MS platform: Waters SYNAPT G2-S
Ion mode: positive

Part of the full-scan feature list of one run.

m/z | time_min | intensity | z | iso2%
404.839 | 0.71 | 1.0e3 | - | -
119.090 | 0.71 | 4.8e2 | - | -
124.087 | 0.77 | 2.1e3 | - | -
146.118 | 0.77 | 2.0e3 | - | -
123.056 | 0.77 | 1.4e3 | - | -
171.150 | 0.77 | 1.0e3 | - | -
186.112 | 0.77 | 1.0e3 | - | -
126.055 | 0.85 | 1.9e3 | - | -
187.108 | 0.85 | 1.6e3 | - | -
231.098 | 0.85 | 8.5e2 | - | -
124.040 | 0.85 | 7.0e2 | - | -
183.078 | 0.85 | 5.7e2 | - | -
302.086 | 0.90 | 1.6e3 | - | -
378.138 | 0.90 | 1.4e3 | - | -
299.931 | 0.90 | 1.4e3 | - | -
347.976 | 0.90 | 1.3e3 | - | -
248.112 | 0.90 | 1.2e3 | - | -
223.938 | 0.90 | 1.2e3 | - | -
173.961 | 0.90 | 1.1e3 | - | -
220.063 | 0.90 | 9.1e2 | - | -
261.987 | 0.90 | 8.8e2 | - | -
245.149 | 0.90 | 5.9e2 | - | -
202.107 | 0.90 | 5.3e2 | - | -
232.986 | 0.90 | 5.1e2 | - | -
231.145 | 0.98 | 1.8e3 | - | -
124.051 | 0.98 | 1.7e3 | - | -
362.084 | 0.98 | 1.3e3 | - | -
284.074 | 0.98 | 1.3e3 | - | -
145.967 | 0.98 | 9.4e2 | - | -
162.056 | 0.98 | 5.3e2 | - | -
224.053 | 1.04 | 1.9e3 | - | -
190.017 | 1.04 | 1.6e3 | - | -
283.165 | 1.04 | 1.2e3 | - | -
354.128 | 1.04 | 1.2e3 | - | -
154.062 | 1.04 | 1.1e3 | - | -
227.138 | 1.04 | 9.6e2 | - | -
168.981 | 1.04 | 9.3e2 | - | -
186.991 | 1.04 | 8.0e2 | - | -
156.987 | 1.04 | 6.1e2 | - | -
276.179 | 1.04 | 5.5e2 | - | -
